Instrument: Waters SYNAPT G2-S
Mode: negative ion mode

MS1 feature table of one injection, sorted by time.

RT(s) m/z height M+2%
372 455.146 4.2e3 -
372 475.209 4.1e3 -
372 246.072 3.7e3 -
375 389.175 6.6e4 -
375 411.158 1.2e4 -
375 267.120 1.0e4 -
375 425.174 7.7e3 -
375 548.296 5.4e3 -
375 253.142 4.7e3 -
375 447.216 3.9e3 -
375 213.148 3.8e3 -
375 357.150 2.7e3 -
375 457.162 2.6e3 -
375 375.196 2.4e3 -
379 433.200 2.8e5 -
379 541.254 1.8e5 -
379 525.260 6.9e4 -
379 213.111 5.2e4 -
379 455.181 3.1e4 -
379 235.093 1.1e4 -
379 593.245 5.5e3 -
379 415.153 2.9e3 -
379 514.272 2.4e3 -
384 539.239 4.0e5 -
384 387.160 2.9e4 -
384 353.084 1.8e4 -
384 319.135 1.3e4 -
384 415.227 8.6e3 -
384 405.171 5.1e3 -
384 371.165 3.4e3 -
384 407.274 3.1e3 -
384 499.171 2.9e3 -
384 503.240 2.6e3 -
387 481.235 4.1e5 -
387 464.293 5.5e4 -
387 341.119 4.5e4 -
387 453.168 2.2e4 -
387 549.221 1.8e4 -
387 165.091 1.5e4 -
387 193.089 1.5e4 -
387 409.105 1.2e4 -
387 674.307 7.3e3 -
387 183.102 5.1e3 -
387 377.212 5.1e3 -
387 525.222 3.6e3 -
387 359.165 3.4e3 -
387 269.136 3.4e3 -
387 532.277 3.4e3 -
387 512.258 3.3e3 -
387 257.137 2.8e3 -
387 501.224 2.2e3 -
387 255.157 2.1e3 -
392 429.169 2.0e4 -
392 317.156 1.9e4 -
392 225.111 8.7e3 -
392 477.204 7.4e3 -
392 439.153 6.0e3 -
392 397.142 5.1e3 -
392 463.247 4.9e3 -
392 290.140 3.7e3 -
392 417.170 3.6e3 -
392 403.190 3.5e3 -
392 496.263 2.8e3 -
392 533.286 2.5e3 -
396 479.220 3.3e5 -
396 343.135 1.9e5 -
396 389.176 1.3e5 -
396 329.156 8.3e4 -
396 640.321 6.7e4 -
396 411.196 4.8e4 -
396 175.024 4.4e4 -
396 113.024 3.7e4 -
396 443.186 3.6e4 -
396 167.107 2.8e4 -
396 411.120 2.6e4 -
396 709.254 2.3e4 -
396 527.203 1.5e4 -
396 505.256 1.0e4 -
396 413.175 9.3e3 -
396 369.169 8.5e3 -
396 411.158 8.1e3 -
396 627.327 7.4e3 -
396 350.159 6.4e3 -
396 383.148 4.3e3 -
396 361.182 3.1e3 -
396 313.161 2.7e3 -
400 467.185 5.3e4 -
400 300.124 1.4e4 -
400 437.173 1.4e4 -
400 331.136 1.3e4 -
400 523.245 1.2e4 -
400 643.356 1.1e4 -
400 483.178 7.2e3 -
400 215.127 4.3e3 -
400 507.214 3.8e3 -
400 469.197 3.7e3 -
400 419.185 2.9e3 -
400 557.286 2.2e3 -
404 526.238 1.2e5 -
404 427.190 6.5e4 -
404 528.253 6.0e4 -
404 415.191 3.7e4 -
404 305.157 1.9e4 -
404 527.276 1.4e4 -
404 227.127 1.2e4 -
404 532.302 9.1e3 -
404 249.110 7.0e3 -
404 495.176 6.6e3 -
404 441.169 5.6e3 -
404 363.197 2.7e3 -
408 435.217 7.1e4 -
408 481.199 6.7e4 -
408 497.230 3.2e4 -
408 413.211 1.9e4 -
408 592.338 1.4e4 -
408 193.034 1.3e4 -
408 457.200 1.0e4 -
408 271.152 8.7e3 -
408 611.332 5.3e3 -
408 462.278 4.0e3 -
408 405.206 3.6e3 -
408 515.276 3.4e3 -
408 267.158 3.3e3 -
408 391.228 3.2e3 -
408 346.162 3.0e3 -
408 519.307 2.7e3 -
412 331.172 1.0e6 -
412 613.347 1.3e5 -
412 429.206 4.2e4 -
412 565.291 4.0e4 -
412 399.157 3.9e4 -
412 509.266 1.8e4 -
412 507.251 8.3e3 -
412 587.271 6.4e3 -
412 451.188 6.2e3 -
412 497.193 3.3e3 -
412 297.179 2.6e3 -
416 567.306 1.1e5 6
416 429.170 5.3e4 -
416 583.301 4.3e4 -
416 511.210 3.6e4 -
416 495.214 2.4e4 -
416 467.257 2.2e4 -
416 411.196 2.1e4 -
416 469.218 2.0e4 -
416 446.284 1.5e4 -
416 589.288 1.4e4 -
416 641.342 8.6e3 -
416 624.327 7.6e3 -
416 431.220 6.1e3 -
416 451.151 5.5e3 -
416 280.619 4.8e3 -
416 302.140 4.6e3 -
416 253.142 3.4e3 -
416 535.245 2.5e3 -
416 449.210 2.4e3 -
421 229.143 6.7e4 -
421 367.153 3.9e4 -
421 343.172 2.2e4 -
421 511.281 1.7e4 -
421 251.125 1.4e4 -
421 448.299 1.1e4 -
421 287.608 1.1e4 -
421 496.264 9.6e3 -
421 539.275 8.5e3 -
421 464.293 4.4e3 -
421 495.251 3.8e3 -
421 211.132 3.7e3 -
421 499.245 2.5e3 -
424 528.254 2.3e5 -
424 391.191 9.3e4 -
424 417.206 9.2e4 -
424 345.151 7.1e4 -
424 461.231 3.2e4 76
424 627.362 3.0e4 -
424 550.235 2.9e4 -
424 459.216 1.4e4 -
424 413.136 1.3e4 -
424 487.246 1.2e4 -
424 169.122 9.1e3 -
424 288.615 6.1e3 -
424 509.229 6.0e3 -
424 493.200 4.3e3 -
424 238.075 3.5e3 -
424 483.214 3.4e3 -
424 625.346 2.5e3 -
429 465.241 2.0e5 -
429 378.096 2.6e4 -
429 413.211 2.3e4 -
429 533.227 1.8e4 -
429 539.238 5.0e3 -
429 425.174 4.7e3 -
429 298.162 3.9e3 -
429 601.213 3.6e3 -
433 369.169 1.8e5 6
433 345.187 3.7e4 -
433 509.266 3.0e4 -
433 455.220 2.0e4 -
433 439.189 1.6e4 -
433 607.337 1.4e4 8
